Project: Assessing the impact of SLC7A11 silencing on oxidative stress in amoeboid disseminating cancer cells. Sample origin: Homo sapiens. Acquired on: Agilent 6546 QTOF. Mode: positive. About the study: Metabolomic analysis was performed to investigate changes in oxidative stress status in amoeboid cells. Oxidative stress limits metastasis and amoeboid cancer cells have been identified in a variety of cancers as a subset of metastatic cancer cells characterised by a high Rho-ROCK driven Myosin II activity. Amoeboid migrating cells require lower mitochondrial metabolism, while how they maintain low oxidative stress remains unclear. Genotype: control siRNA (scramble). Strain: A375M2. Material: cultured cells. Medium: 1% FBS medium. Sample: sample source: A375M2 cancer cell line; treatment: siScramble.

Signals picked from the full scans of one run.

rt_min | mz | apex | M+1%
15.06 | 339.371 | 1.5e6 | 27
15.08 | 322.345 | 2.2e5 | 30
15.11 | 249.219 | 3.9e4 | 22
15.13 | 505.331 | 3.6e4 | 25
15.15 | 399.196 | 3.9e4 | 25
15.33 | 351.135 | 3.4e4 | 20
15.36 | 397.180 | 3.6e4 | 24
15.38 | 288.288 | 4.5e4 | 19
15.40 | 648.223 | 4.8e4 | 40
15.45 | 261.223 | 5.9e4 | 18
15.65 | 648.224 | 4.9e5 | 33
15.65 | 214.252 | 1.1e5 | 18
15.65 | 664.197 | 6.6e4 | 32
15.70 | 431.092 | 4.8e4 | 32
15.70 | 453.074 | 3.4e4 | 26
15.75 | 230.246 | 3.7e4 | 18
16.01 | 158.153 | 6.1e4 | 14
16.03 | 342.371 | 4.6e4 | 27
16.08 | 648.224 | 9.4e4 | 38
16.08 | 273.108 | 2.6e4 | 19
16.10 | 225.147 | 7.2e4 | 16
16.10 | 247.129 | 4.7e4 | 16
16.21 | 277.251 | 2.7e4 | 25
16.25 | 265.103 | 5.1e4 | -
16.26 | 326.376 | 2.7e4 | 20
16.28 | 412.351 | 3.4e4 | 27
16.28 | 455.222 | 2.8e4 | 24
16.31 | 773.270 | 3.6e4 | 39
16.38 | 265.103 | 5.6e4 | 14
16.41 | 368.325 | 1.4e5 | 26
16.43 | 309.129 | 7.9e4 | 17
16.48 | 253.262 | 1.0e5 | 20
16.48 | 382.341 | 3.1e4 | 27
16.51 | 337.124 | 5.4e4 | -
16.56 | 214.251 | 3.9e4 | 15
16.60 | 309.129 | 6.3e4 | 17
16.63 | 270.314 | 7.2e4 | 24
16.65 | 311.145 | 1.3e5 | 19
16.71 | 339.335 | 7.5e5 | 23
16.71 | 287.084 | 6.3e4 | 16
16.73 | 372.118 | 2.9e4 | 26
16.80 | 537.392 | 4.8e4 | 37
16.80 | 429.237 | 3.0e4 | 28
16.81 | 553.386 | 6.7e4 | 39
16.81 | 414.267 | 4.0e4 | 19
16.83 | 367.207 | 6.6e4 | 21
16.85 | 417.141 | 4.2e4 | 26
16.86 | 333.165 | 2.9e5 | 19
16.86 | 311.183 | 5.6e4 | 20
16.86 | 355.147 | 4.3e4 | 20
16.86 | 255.121 | 3.2e4 | 18
16.93 | 339.336 | 1.3e7 | 27
16.93 | 270.278 | 1.9e5 | 20
16.93 | 340.362 | 1.7e5 | -
16.93 | 226.252 | 7.5e4 | 18
16.95 | 114.091 | 1.1e5 | 8
16.95 | 321.325 | 5.4e4 | -
16.95 | 266.283 | 4.5e4 | 24
16.95 | 112.075 | 2.8e4 | 11
16.95 | 128.106 | 2.6e4 | 10
17.05 | 451.162 | 3.8e4 | 25
17.10 | 212.236 | 2.2e5 | 17
17.12 | 304.298 | 4.3e6 | 24
17.12 | 242.283 | 5.3e4 | 19
17.23 | 412.319 | 5.6e4 | -
17.28 | 437.191 | 3.6e5 | 27
17.28 | 453.165 | 3.3e5 | 26
17.28 | 474.257 | 6.2e4 | 29
17.28 | 342.371 | 3.4e4 | 20
17.28 | 827.465 | 3.2e4 | 59
17.33 | 464.382 | 8.0e4 | 36
17.38 | 340.355 | 3.5e4 | 20
17.43 | 395.165 | 3.7e4 | 22
17.45 | 266.283 | 6.9e4 | 17
17.48 | 323.145 | 1.1e6 | 16
17.48 | 339.118 | 6.0e4 | 19
17.48 | 241.142 | 2.5e4 | 18
17.55 | 321.129 | 5.4e4 | 21
17.57 | 409.181 | 3.2e4 | 25
17.63 | 919.474 | 4.3e4 | 56
17.68 | 257.113 | 1.2e5 | 17
17.68 | 399.146 | 6.6e4 | 34
17.68 | 411.197 | 4.9e4 | 26
17.72 | 298.345 | 1.6e5 | 27
17.85 | 407.165 | 2.6e4 | 22
17.97 | 819.513 | 3.4e4 | 55
17.98 | 429.238 | 1.4e5 | 29
18.02 | 963.499 | 3.4e4 | 60
18.07 | 919.474 | 9.5e4 | 58
18.07 | 525.228 | 4.3e4 | 32
18.10 | 516.377 | 5.5e4 | 33
18.12 | 453.207 | 2.2e5 | 25
18.13 | 435.197 | 1.3e5 | 27
18.17 | 495.217 | 5.0e4 | 25
18.22 | 332.330 | 3.8e6 | 26
18.22 | 240.267 | 1.7e5 | 20
18.22 | 601.250 | 3.3e4 | 35
18.23 | 402.356 | 9.7e4 | 25
18.27 | 339.110 | 1.4e5 | 21
18.27 | 524.272 | 4.4e4 | 31
18.27 | 502.290 | 4.0e4 | 30
18.27 | 729.385 | 2.9e4 | 53
18.27 | 147.080 | 2.7e4 | 10
18.28 | 451.191 | 9.9e4 | 24
18.28 | 823.310 | 8.0e4 | 48
18.28 | 323.158 | 3.5e4 | 18
18.38 | 312.361 | 4.5e4 | 26
18.40 | 803.539 | 3.3e5 | 54
18.43 | 413.264 | 1.2e6 | 27
18.43 | 428.371 | 2.6e4 | 31
18.45 | 284.330 | 7.6e4 | 22
18.45 | 423.197 | 3.9e4 | 30
18.45 | 301.139 | 3.0e4 | -
18.47 | 149.022 | 9.5e4 | -
18.47 | 391.282 | 5.4e4 | -
18.48 | 381.180 | 3.0e4 | 18
18.55 | 326.377 | 7.3e6 | 24
18.55 | 186.221 | 8.9e4 | 15
18.57 | 609.332 | 3.5e4 | 36
18.60 | 298.345 | 4.6e4 | 22
18.67 | 359.238 | 5.1e4 | 19
18.72 | 927.667 | 6.1e4 | 60
18.72 | 943.661 | 3.4e4 | -
18.75 | 549.235 | 5.9e4 | 35
18.83 | 773.398 | 3.5e4 | 57
18.83 | 383.123 | 3.5e4 | 31
18.85 | 365.113 | 6.9e4 | 30
18.85 | 324.361 | 5.8e4 | 24
18.90 | 413.191 | 3.1e4 | 27
18.93 | 371.115 | 1.3e5 | 28
18.93 | 576.266 | 6.3e4 | 29
18.93 | 554.285 | 5.6e4 | 30
18.93 | 147.080 | 4.0e4 | 9
18.93 | 598.248 | 2.8e4 | 29
18.97 | 360.361 | 9.9e4 | 31
18.98 | 509.233 | 9.6e4 | 30
19.05 | 430.387 | 1.4e5 | 29
19.05 | 431.296 | 4.1e4 | 24
19.08 | 387.270 | 8.0e4 | 21
19.12 | 343.243 | 6.6e4 | 18
19.12 | 299.218 | 3.2e4 | 21
19.13 | 552.267 | 1.3e5 | 30
19.13 | 530.285 | 1.3e5 | 29
19.13 | 574.249 | 5.8e4 | 30
19.13 | 389.267 | 3.0e4 | 26
19.18 | 312.361 | 3.7e4 | 27
19.18 | 400.376 | 3.3e4 | 30
19.23 | 289.153 | 5.7e4 | 16
19.27 | 641.311 | 2.8e4 | 34
19.30 | 345.166 | 4.9e4 | 21
19.33 | 327.155 | 6.5e5 | 17
19.33 | 241.121 | 2.9e4 | 20
19.33 | 273.147 | 2.8e4 | 17
19.33 | 213.126 | 2.8e4 | 16
19.35 | 351.134 | 1.0e5 | 27
19.43 | 388.385 | 4.6e4 | -
19.45 | 594.314 | 5.7e4 | 35
19.45 | 572.332 | 4.4e4 | 42
19.47 | 569.290 | 1.1e5 | 34
19.47 | 578.282 | 7.0e4 | 32
19.47 | 556.300 | 6.1e4 | 29
19.47 | 600.264 | 2.8e4 | 31
19.48 | 359.198 | 7.4e4 | 20
19.48 | 235.168 | 5.8e4 | 21
19.50 | 386.380 | 4.5e5 | 30
19.52 | 493.238 | 2.5e4 | 22
19.53 | 567.275 | 4.7e4 | 32
19.55 | 352.244 | 2.8e4 | 21
19.58 | 465.243 | 4.4e4 | 28
19.62 | 561.228 | 1.4e5 | 32
19.62 | 235.131 | 2.7e4 | 11
19.63 | 299.160 | 3.3e5 | 20
19.63 | 221.116 | 1.3e5 | 14
19.63 | 294.205 | 4.3e4 | 26
19.63 | 161.095 | 4.1e4 | 14
19.63 | 340.392 | 3.1e4 | 31
19.63 | 203.105 | 2.6e4 | 13
19.67 | 607.240 | 2.8e4 | 40
19.73 | 521.204 | 1.3e5 | 33
19.77 | 527.128 | 7.4e4 | 31
19.78 | 479.259 | 3.5e4 | 25
19.80 | 421.218 | 7.3e5 | 21
19.83 | 489.207 | 1.7e6 | 27
19.83 | 484.252 | 6.4e4 | 35
19.83 | 505.180 | 4.3e4 | 33
19.83 | 395.204 | 3.7e4 | 24
19.83 | 1019.604 | 3.5e4 | 56
19.85 | 365.134 | 3.9e4 | 25
19.92 | 421.230 | 6.2e4 | -
19.92 | 475.228 | 3.9e4 | 30
19.93 | 597.234 | 5.1e4 | 40
